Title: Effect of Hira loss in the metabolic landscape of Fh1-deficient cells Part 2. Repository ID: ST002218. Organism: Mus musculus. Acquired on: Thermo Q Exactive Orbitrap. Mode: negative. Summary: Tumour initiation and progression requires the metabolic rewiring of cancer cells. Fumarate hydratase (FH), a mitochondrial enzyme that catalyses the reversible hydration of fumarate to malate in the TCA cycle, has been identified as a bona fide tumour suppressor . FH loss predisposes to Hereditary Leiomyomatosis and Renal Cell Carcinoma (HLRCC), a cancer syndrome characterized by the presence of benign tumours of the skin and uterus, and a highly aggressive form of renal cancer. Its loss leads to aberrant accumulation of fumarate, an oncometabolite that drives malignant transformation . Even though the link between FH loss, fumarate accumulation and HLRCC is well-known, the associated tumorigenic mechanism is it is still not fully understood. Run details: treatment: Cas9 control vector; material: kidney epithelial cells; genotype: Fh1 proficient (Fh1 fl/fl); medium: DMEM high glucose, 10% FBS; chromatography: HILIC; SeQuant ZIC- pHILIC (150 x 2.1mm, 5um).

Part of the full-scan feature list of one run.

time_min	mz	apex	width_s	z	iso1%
22.17	96.970	8.0e5	20	-	-
22.21	128.035	1.1e6	14	-	-
22.21	98.025	7.2e5	30	-	-
22.24	73.030	7.8e5	17	-	-
22.26	80.965	2.8e5	84	-	-
22.30	128.035	1.0e6	5	-	-
22.30	94.993	3.3e5	42	-	-
22.32	101.024	3.2e5	9	-	-
22.32	127.077	1.9e5	353	-	-
22.38	92.022	1.9e5	347	-	-
22.41	429.184	1.7e5	46	-	-
22.43	96.970	7.6e5	5	-	-
22.49	128.035	1.1e6	88	-	-
22.51	98.025	6.9e5	6	-	-
22.51	106.041	1.7e5	9	-	-
22.51	83.025	1.1e5	8	-	-
22.53	89.025	8.4e5	20	-	-
22.53	96.970	7.5e5	13	-	-
22.53	101.025	3.2e5	102	-	-
22.60	73.030	8.1e5	10	-	-
22.60	74.991	1.9e5	116	-	-
22.62	117.019	5.6e5	92	-	-
22.64	89.025	7.9e5	29	-	-
22.64	98.025	6.8e5	6	-	-
22.64	87.009	4.3e5	84	-	-
22.68	85.030	4.9e5	50	-	-
22.72	84.009	5.4e5	17	-	-
22.72	166.051	1.1e5	286	-	-
22.75	73.030	7.6e5	9	-	-
22.77	85.030	4.3e5	5	-	-
22.85	73.030	8.0e5	8	-	-
22.85	85.030	4.6e5	9	-	-
22.94	98.025	7.2e5	33	-	-
23.04	87.009	3.9e5	22	-	-
23.08	85.030	4.6e5	14	1	6
23.13	73.030	7.9e5	13	-	-
23.13	102.064	4.8e5	6	-	-
23.27	73.030	7.3e5	8	-	-
23.27	84.009	5.4e5	12	-	-
23.27	96.009	3.0e5	50	-	-
23.32	98.025	7.1e5	20	-	-
23.32	85.030	4.4e5	13	-	-
23.32	80.965	2.9e5	46	-	-
23.42	87.009	4.2e5	14	-	-
23.42	106.041	1.6e5	6	-	-
23.51	98.025	6.8e5	9	-	-
23.51	84.009	5.0e5	6	-	-
23.51	106.041	1.3e5	5	-	-
23.57	73.030	8.0e5	9	-	-
23.57	85.030	4.4e5	10	-	-
23.62	98.025	7.1e5	13	-	-
23.64	112.052	3.8e5	97	-	-
23.66	73.030	8.1e5	22	-	-
23.66	106.041	2.0e5	8	-	-
23.74	74.991	1.9e5	41	-	-
23.78	84.009	5.2e5	13	-	-
23.78	85.030	4.7e5	14	-	-
23.78	80.965	2.6e5	24	-	-
23.81	106.041	1.0e5	8	-	-
23.83	98.025	6.7e5	8	-	-
23.93	128.035	9.5e5	5	-	-
23.98	98.025	7.2e5	23	-	-
24.00	85.030	4.8e5	11	-	-
24.00	112.052	4.2e5	54	1	5
24.02	128.035	9.8e5	24	-	-
24.10	98.025	7.2e5	6	-	-
24.10	84.009	5.5e5	5	-	-
24.17	73.030	8.3e5	15	-	-
24.17	85.030	4.6e5	13	-	-
24.17	87.009	3.9e5	14	-	-
24.19	84.009	5.1e5	15	-	-
24.19	74.991	1.9e5	27	-	-
24.21	98.025	7.1e5	8	-	-
24.21	219.164	1.1e5	361	-	-
24.23	73.030	8.3e5	31	-	-
24.29	117.019	4.9e5	22	-	-
24.42	91.040	2.4e5	11	-	-
24.46	98.025	7.0e5	20	-	-
24.51	128.035	9.7e5	11	-	-
24.53	117.019	4.9e5	5	-	-
24.63	98.025	6.6e5	12	-	-
24.63	85.030	4.8e5	29	-	-
24.68	117.019	4.5e5	9	1	6
24.72	128.035	9.5e5	22	-	-
24.72	106.041	2.8e5	6	-	-
24.83	73.030	8.8e5	13	-	-
24.83	85.030	4.8e5	5	-	-
